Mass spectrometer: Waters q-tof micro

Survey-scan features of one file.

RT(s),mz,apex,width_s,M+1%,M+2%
323,878.592,1.1e4,5,48,-
323,827.580,8.5e3,5,-,-
323,801.566,3.3e3,6,-,-
323,819.561,1.4e3,1,-,-
323,846.645,9.4e3,2,-,-
323,853.575,2.5e3,1,-,-
323,732.563,2.2e3,5,-,-
323,769.581,1.7e3,2,-,-
323,895.572,1.7e3,3,-,-
323,833.652,6.6e3,6,58,17
323,850.669,2.5e3,4,-,-
324,807.634,4.9e3,3,-,-
324,748.598,1.9e3,1,-,-
324,769.592,1.4e3,2,-,-
324,845.635,1.9e3,2,-,-
324,888.615,1.6e3,1,-,-
324,852.586,1.1e4,3,57,25
324,853.591,4.9e3,2,53,-
324,916.681,2.9e3,3,60,-
324,758.600,2.5e3,2,-,-
324,872.685,2.2e3,3,71,-
324,814.553,2.1e3,3,-,-
324,717.562,2.0e3,2,-,-
324,786.575,1.8e3,2,-,-
324,894.564,1.7e3,4,-,-
324,808.629,4.4e3,1,-,-
324,844.607,4.1e3,2,-,-
324,742.558,2.0e3,2,-,-
324,888.598,1.6e3,1,-,-
324,696.651,6.1e3,2,49,-
324,874.666,3.3e3,3,50,-
324,102.128,2.0e3,5,-,-
325,862.631,1.2e4,4,52,-
325,548.542,7.6e3,3,41,8
325,757.597,5.2e3,2,-,-
325,904.605,4.8e3,3,64,25
325,890.662,2.8e3,3,54,17
325,566.555,2.5e3,2,35,-
325,839.629,2.4e3,3,-,-
325,880.598,2.0e3,2,-,-
325,838.553,2.0e3,6,-,-
325,875.688,1.7e3,1,-,-
325,703.553,1.6e3,1,-,-
325,759.568,1.6e3,5,-,-
325,844.597,4.5e3,2,-,-
325,588.536,3.7e3,2,43,-
325,149.024,3.2e3,6,-,-
325,604.506,2.0e3,2,-,-
325,579.547,1.9e3,1,-,-
325,338.341,1.6e3,3,-,-
325,744.557,1.4e3,3,-,-
325,757.589,4.3e3,3,-,-
325,818.633,1.7e3,1,-,-
325,930.619,1.6e3,3,-,-
325,847.629,1.4e3,2,-,-
325,844.627,2.8e3,2,-,-
325,806.608,2.4e3,2,-,-
325,683.500,2.0e3,2,-,-
325,812.535,1.8e3,4,-,-
325,551.891,1.7e3,3,-,-
325,818.670,1.5e3,2,-,-
325,339.288,1.4e3,4,-,-
326,619.531,2.7e3,3,42,-
326,708.510,2.7e3,2,36,-
326,601.520,1.6e3,3,-,-
326,615.494,1.4e3,4,-,-
326,641.513,5.0e3,2,41,18
326,313.275,3.1e3,5,-,-
326,667.529,3.1e3,2,-,-
326,551.376,3.0e3,4,58,-
326,657.486,4.2e3,2,-,-
326,844.583,3.5e3,2,-,-
326,852.655,3.4e3,2,-,-
326,888.639,3.0e3,3,56,-
326,807.619,2.9e3,2,-,-
326,610.539,1.6e3,3,-,-
326,636.557,7.2e3,3,46,12
326,794.571,7.2e3,3,54,-
326,662.571,4.4e3,3,46,27
326,806.598,3.5e3,3,-,-
326,802.563,3.3e3,1,70,35
326,812.541,2.0e3,1,-,-
326,874.648,1.9e3,2,-,-
326,645.546,1.8e3,3,50,-
326,837.698,1.7e3,2,-,-
326,818.554,1.4e3,1,-,-
327,776.554,9.0e3,2,56,-
327,627.535,2.8e3,3,-,-
327,870.629,2.0e3,2,-,-
327,391.320,1.5e3,2,-,-
327,805.635,1.5e3,3,-,-
327,631.565,3.9e3,3,51,-
327,664.458,3.7e3,7,-,-
327,766.575,3.6e3,2,43,-
327,613.556,2.4e3,2,64,-
327,364.261,2.3e3,2,-,-
327,784.512,1.7e3,2,-,-
327,778.622,4.4e3,1,-,-
327,514.327,2.2e3,2,-,-
327,764.521,4.4e3,4,45,-
327,818.649,1.8e3,4,53,-
327,628.547,1.5e3,2,-,-
327,837.687,3.2e3,2,73,-
328,837.674,4.4e3,2,53,-
328,765.523,2.2e3,2,-,-
328,892.671,1.7e3,2,-,-
328,758.511,7.2e3,4,-,-
328,752.547,1.4e3,4,-,-
328,786.594,3.1e3,4,-,-
328,84.959,1.8e3,3,-,-
328,720.987,5.2e3,2,-,-
328,85.007,1.7e3,1,-,-
328,90.219,1.5e3,2,-,-
328,838.700,1.4e3,4,-,-
328,90.000,1.4e3,2,-,-
329,759.514,3.4e3,4,36,-
329,90.246,2.1e3,2,-,-
329,739.526,1.8e3,2,69,-
329,90.198,1.6e3,2,-,-
329,85.174,1.5e3,1,-,-
329,90.207,1.9e3,1,-,-
329,745.551,1.7e3,4,-,-
329,90.162,1.7e3,2,-,-
329,90.179,1.6e3,3,-,-
329,95.509,1.6e3,2,-,-
329,90.172,1.5e3,3,-,-
329,791.643,1.4e3,2,-,-
329,819.652,1.4e3,1,-,-
329,90.152,1.7e3,3,-,-
329,90.368,1.4e3,1,-,-
329,89.969,1.5e3,3,-,-
329,752.537,1.5e3,4,92,-
329,90.134,1.5e3,2,-,-
329,95.524,1.4e3,1,-,-
329,95.731,1.4e3,1,-,-
330,746.857,1.8e3,1,-,-
330,746.823,1.5e3,2,-,-
330,662.574,1.4e3,1,-,-
330,750.573,3.8e3,2,20,-
330,799.617,6.5e3,1,-,-
330,531.478,1.8e3,2,-,-
330,771.560,1.4e3,3,-,-
330,548.505,1.0e4,2,37,6
330,419.353,9.3e3,2,32,-
330,716.559,6.5e3,5,40,28
330,784.522,5.1e3,3,58,24
330,759.507,1.7e3,2,-,-
330,792.567,1.6e3,2,-,-
330,761.605,4.2e3,2,-,-
330,864.650,2.4e3,1,-,-
330,807.605,2.0e3,1,-,-
330,598.539,1.8e3,2,35,-
331,808.664,3.0e3,2,-,-
331,563.505,1.8e3,2,-,-
331,624.564,1.4e3,1,-,-
331,778.618,5.8e3,6,32,-
331,816.632,2.9e3,3,-,-
331,826.570,2.6e3,3,-,-
331,603.496,1.9e3,1,-,-
331,663.455,8.9e3,19,-,-
331,791.561,5.2e3,8,-,-
331,790.625,4.2e3,2,-,-
331,792.551,1.7e3,1,-,-
331,850.663,7.1e3,3,-,-
331,686.574,4.9e3,2,37,-
331,809.652,4.5e3,2,40,-
331,708.510,2.6e3,4,-,-
331,691.526,2.2e3,2,38,-
331,878.660,2.0e3,3,-,-
331,838.568,1.8e3,5,-,-
332,794.574,5.5e3,2,-,-
332,849.656,5.2e3,3,-,-
332,847.636,1.9e3,3,-,-
332,387.292,1.9e3,2,-,-
332,707.502,1.8e3,3,-,-
332,797.600,1.7e3,3,-,-
332,870.642,1.4e3,4,53,-
332,820.615,6.4e3,3,-,-
332,816.578,1.4e3,3,-,-
333,784.596,4.7e3,3,-,-
333,804.577,4.6e3,2,-,-
333,807.622,4.1e3,3,-,-
333,764.511,1.8e3,2,-,-
333,361.274,1.4e3,3,-,-
333,844.620,3.5e3,3,45,-
333,693.545,3.4e3,5,-,-
333,512.314,1.7e3,3,42,-
333,662.572,8.8e3,3,48,16
333,810.599,6.6e3,6,-,-
333,683.502,5.4e3,4,38,16
333,743.542,4.0e3,3,-,-
333,645.543,3.1e3,3,55,-
333,551.377,2.4e3,10,63,-
333,869.670,1.6e3,6,-,-
333,389.304,1.6e3,2,30,-
333,667.528,6.6e3,3,46,18
333,853.674,2.5e3,2,-,-
333,818.546,2.1e3,3,64,-
333,392.291,1.9e3,2,29,-
334,831.689,8.6e3,2,43,-
